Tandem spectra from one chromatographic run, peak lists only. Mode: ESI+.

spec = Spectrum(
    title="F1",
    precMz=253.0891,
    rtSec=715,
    peaks=[(59.0635, 43), (88.9377, 3), (114.9523, 3), (116.9684, 71), (134.9792, 6), (152.9904, 3), (195.0365, 100), (253.0902, 11)]
)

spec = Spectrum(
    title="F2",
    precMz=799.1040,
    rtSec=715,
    peaks=[(217.0178, 51), (393.0363, 3), (411.0454, 100), (587.0610, 4), (605.0739, 28), (799.1014, 14)]
)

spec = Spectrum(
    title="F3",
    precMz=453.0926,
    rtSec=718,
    peaks=[(217.0180, 31), (259.0650, 100), (453.0927, 34)]
)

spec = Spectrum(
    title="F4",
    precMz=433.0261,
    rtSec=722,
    peaks=[(116.9678, 6), (186.9940, 3), (195.0367, 22), (196.0390, 8), (197.0379, 4), (217.0190, 13), (237.0856, 7), (238.0860, 8), (239.0001, 100), (239.0871, 18), (262.9862, 4), (268.9965, 8), (314.9867, 8), (347.9586, 4), (372.9781, 3), (375.0049, 3), (416.2418, 3), (433.0254, 40)]
)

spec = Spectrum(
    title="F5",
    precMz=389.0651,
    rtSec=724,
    peaks=[(116.9686, 28), (134.9783, 4), (152.9896, 2), (195.0363, 100), (371.0537, 20), (389.0652, 7)]
)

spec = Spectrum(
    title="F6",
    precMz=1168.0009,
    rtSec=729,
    peaks=[(429.3717, 100), (430.3806, 2), (445.3669, 35), (503.4186, 4), (1167.9939, 77)]
)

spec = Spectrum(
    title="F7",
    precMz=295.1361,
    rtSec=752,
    peaks=[(116.9685, 53), (134.9792, 6), (152.9891, 2), (195.0363, 97), (237.0834, 100), (295.1365, 4)]
)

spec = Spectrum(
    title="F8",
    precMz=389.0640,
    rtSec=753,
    peaks=[(116.9685, 28), (134.9785, 4), (152.9886, 2), (195.0362, 100), (371.0533, 23), (389.0648, 7)]
)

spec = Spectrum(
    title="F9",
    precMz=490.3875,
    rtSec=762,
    peaks=[(100.1131, 55), (116.9697, 18), (195.0355, 63), (196.0404, 30), (237.0847, 75), (238.0866, 100), (254.0928, 10), (295.1343, 15), (296.1373, 17), (296.1518, 12), (429.9637, 9), (430.0197, 10), (432.1133, 19), (455.3388, 27), (473.2543, 9), (473.2831, 9), (473.3228, 16), (490.3864, 72)]
)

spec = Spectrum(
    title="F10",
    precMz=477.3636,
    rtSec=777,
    peaks=[(59.0627, 100), (116.9716, 4), (195.0347, 44), (217.0202, 22), (223.0236, 6), (238.9973, 4), (241.1043, 6), (263.0187, 8), (283.2241, 9), (314.9841, 15), (347.9944, 5), (356.9603, 8), (357.0042, 6), (372.9420, 7), (416.9374, 8), (417.0556, 46), (417.2083, 4), (460.2811, 25)]
)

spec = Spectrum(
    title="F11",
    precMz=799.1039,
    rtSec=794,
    peaks=[(217.0177, 56), (393.0351, 3), (411.0456, 100), (587.0585, 5), (605.0743, 31), (799.1019, 17)]
)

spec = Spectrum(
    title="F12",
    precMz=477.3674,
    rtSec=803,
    peaks=[(59.0630, 61), (195.0352, 30), (201.0420, 3), (217.0177, 14), (223.0245, 10), (241.1066, 5), (283.1116, 2), (283.2274, 13), (314.9897, 7), (370.1304, 4), (372.9401, 7), (372.9646, 6), (416.9414, 2), (416.9853, 9), (417.0537, 26), (460.2694, 5), (460.2881, 5), (477.3684, 100)]
)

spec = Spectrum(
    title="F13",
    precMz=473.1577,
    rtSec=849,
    peaks=[(116.9691, 15), (134.9793, 4), (195.0362, 79), (237.0834, 100), (279.0941, 13), (390.9656, 2), (415.0597, 2), (473.1601, 20)]
)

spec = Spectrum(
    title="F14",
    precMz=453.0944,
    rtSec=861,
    peaks=[(217.0174, 34), (259.0647, 100), (453.0932, 30)]
)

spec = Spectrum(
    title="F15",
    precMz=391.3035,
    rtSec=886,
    peaks=[(71.0876, 3), (113.1337, 2), (149.0236, 100), (167.0345, 13), (195.0359, 3), (196.0399, 2), (197.0415, 3), (279.1596, 7), (373.0601, 2)]
)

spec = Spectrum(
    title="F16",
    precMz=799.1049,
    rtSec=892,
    peaks=[(217.0179, 57), (393.0355, 2), (411.0453, 100), (587.0569, 6), (605.0743, 29), (799.0994, 18)]
)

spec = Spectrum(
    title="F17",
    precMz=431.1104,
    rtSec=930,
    peaks=[(116.9678, 17), (134.9784, 4), (195.0357, 72), (237.0825, 100), (431.1096, 10)]
)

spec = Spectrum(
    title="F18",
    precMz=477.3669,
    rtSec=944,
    peaks=[(59.0628, 59), (116.9657, 2), (195.0368, 16), (217.0183, 15), (223.0254, 4), (241.1039, 2), (259.0615, 3), (269.0280, 4), (283.2227, 10), (314.9899, 6), (356.9924, 3), (357.0137, 3), (372.9894, 3), (416.9672, 4), (417.0540, 33), (417.1595, 6), (460.2824, 8), (477.3674, 100)]
)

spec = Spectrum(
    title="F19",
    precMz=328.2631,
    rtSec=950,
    peaks=[(75.0279, 20), (117.0737, 13), (152.0617, 8), (153.0703, 12), (195.0347, 22), (215.0266, 10), (216.0278, 13), (223.9482, 10), (232.9814, 9), (286.2209, 25), (292.0211, 9), (293.2091, 19), (293.2542, 8), (310.0305, 11), (311.2172, 14), (311.2548, 9), (311.2885, 16), (328.2647, 100)]
)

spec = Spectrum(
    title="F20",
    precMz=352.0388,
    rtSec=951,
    peaks=[(59.0622, 4), (116.9699, 2), (146.8734, 18), (148.8904, 23), (190.9336, 3), (195.0354, 4), (232.9181, 5), (232.9829, 100), (237.0880, 3), (250.9936, 23), (266.9879, 5), (269.0069, 3), (292.0216, 8), (293.0043, 68), (311.0135, 13), (311.1282, 3), (335.2779, 5), (352.0420, 26)]
)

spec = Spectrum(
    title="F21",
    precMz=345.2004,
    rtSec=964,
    peaks=[(59.0627, 24), (104.9928, 26), (154.0736, 3), (180.9790, 6), (181.0148, 22), (199.0247, 9), (225.0060, 5), (234.0364, 3), (240.9359, 3), (241.0731, 4), (262.9814, 100), (263.0173, 8), (285.0629, 9), (285.9495, 4), (327.0862, 5), (328.0811, 70), (328.2020, 5), (345.2038, 41)]
)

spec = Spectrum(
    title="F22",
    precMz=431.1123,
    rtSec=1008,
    peaks=[(116.9682, 17), (134.9788, 3), (195.0359, 74), (237.0833, 100), (431.1122, 10)]
)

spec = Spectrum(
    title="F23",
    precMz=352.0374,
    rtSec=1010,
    peaks=[(59.0649, 4), (146.8732, 16), (148.8889, 24), (184.9852, 2), (195.0356, 4), (232.9206, 6), (232.9834, 100), (237.0833, 2), (250.9941, 21), (266.9901, 2), (292.0205, 9), (293.0040, 77), (294.0003, 2), (311.0142, 15), (352.0411, 16)]
)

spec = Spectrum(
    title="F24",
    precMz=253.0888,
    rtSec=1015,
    peaks=[(59.0632, 42), (88.9377, 3), (114.9532, 3), (116.9686, 72), (134.9790, 6), (152.9893, 2), (195.0363, 100), (253.0895, 11)]
)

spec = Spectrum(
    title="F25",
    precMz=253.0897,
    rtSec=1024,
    peaks=[(59.0634, 44), (88.9376, 3), (114.9527, 3), (116.9686, 73), (134.9788, 6), (152.9892, 3), (195.0364, 100), (253.0894, 11)]
)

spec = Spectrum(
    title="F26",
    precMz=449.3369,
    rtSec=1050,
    peaks=[(59.0630, 100), (116.9671, 3), (177.0923, 2), (195.0365, 14), (196.0357, 3), (272.9746, 4), (344.9461, 2), (363.9572, 2), (388.9406, 3), (388.9598, 3), (449.3379, 97)]
)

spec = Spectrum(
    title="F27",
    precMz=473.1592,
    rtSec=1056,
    peaks=[(116.9677, 18), (134.9766, 4), (195.0355, 82), (237.0829, 100), (279.0948, 11), (352.9882, 2), (368.9987, 3), (390.9717, 8), (408.9714, 2), (412.8972, 2), (412.9622, 2), (412.9865, 4), (413.2650, 3), (413.3099, 2), (415.0605, 2), (454.8853, 2), (473.1646, 17)]
)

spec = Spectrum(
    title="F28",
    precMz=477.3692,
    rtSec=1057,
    peaks=[(59.0632, 78), (195.0354, 32), (217.0166, 17), (237.0885, 10), (283.1065, 11), (283.2222, 9), (314.9903, 21), (356.9431, 11), (374.9418, 10), (390.9822, 12), (398.9773, 20), (416.9804, 37), (417.0505, 26), (417.1611, 14), (419.1988, 14), (433.0001, 12), (460.2764, 22), (477.3692, 100)]
)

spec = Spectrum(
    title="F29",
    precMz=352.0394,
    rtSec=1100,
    peaks=[(146.8731, 18), (148.8890, 30), (190.9015, 2), (190.9409, 3), (231.9276, 2), (232.9825, 100), (250.9932, 23), (274.9383, 3), (291.9774, 3), (292.0202, 10), (293.0034, 73), (294.0085, 3), (310.9823, 3), (311.0156, 18), (335.2969, 4), (352.0421, 17)]
)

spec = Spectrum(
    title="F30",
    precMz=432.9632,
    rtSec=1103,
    peaks=[(98.9803, 5), (214.9524, 8), (216.9524, 5), (256.9643, 100), (274.9748, 16), (288.8611, 6), (310.8856, 4), (310.9057, 6), (312.9212, 8), (313.0391, 6), (330.8716, 8), (350.9564, 5), (372.9391, 17), (374.9400, 7), (374.9609, 4), (388.8913, 5), (390.9717, 4), (414.9528, 92)]
)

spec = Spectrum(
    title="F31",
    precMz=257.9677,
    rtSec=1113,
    peaks=[(98.9753, 48), (99.9800, 13), (112.9176, 5), (155.9397, 5), (157.0174, 20), (158.0121, 8), (172.9417, 11), (173.9460, 5), (207.0322, 3), (214.9546, 4), (215.9567, 5), (216.9500, 20), (217.0185, 59), (223.1695, 6), (240.9923, 7), (241.1868, 7), (241.2160, 4), (257.9681, 100)]
)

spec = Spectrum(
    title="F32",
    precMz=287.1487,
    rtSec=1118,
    peaks=[(59.0643, 54), (98.9761, 27), (106.9658, 44), (112.9235, 31), (113.0617, 100), (150.1297, 24), (166.9880, 34), (168.1400, 25), (184.1711, 27), (214.9548, 37), (215.1594, 29), (226.9742, 27), (227.0314, 34), (252.2051, 36), (256.9590, 54), (270.1865, 55), (270.2191, 65), (270.2853, 28)]
)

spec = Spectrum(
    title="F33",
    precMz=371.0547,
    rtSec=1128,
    peaks=[(59.0631, 100), (116.9681, 28), (134.9783, 4), (146.8759, 9), (148.8886, 7), (195.0356, 64), (232.9830, 59), (250.9974, 22), (256.9621, 9), (268.2621, 10), (293.0039, 82), (294.0117, 6), (310.8795, 6), (310.8922, 6), (311.0121, 19), (329.0055, 27), (352.8832, 6), (371.0535, 89)]
)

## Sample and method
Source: Homo sapiens
Sample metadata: material: fasted plasma; method: positive mode QTOF; clinical group: bipolar disorder (type I)
Title: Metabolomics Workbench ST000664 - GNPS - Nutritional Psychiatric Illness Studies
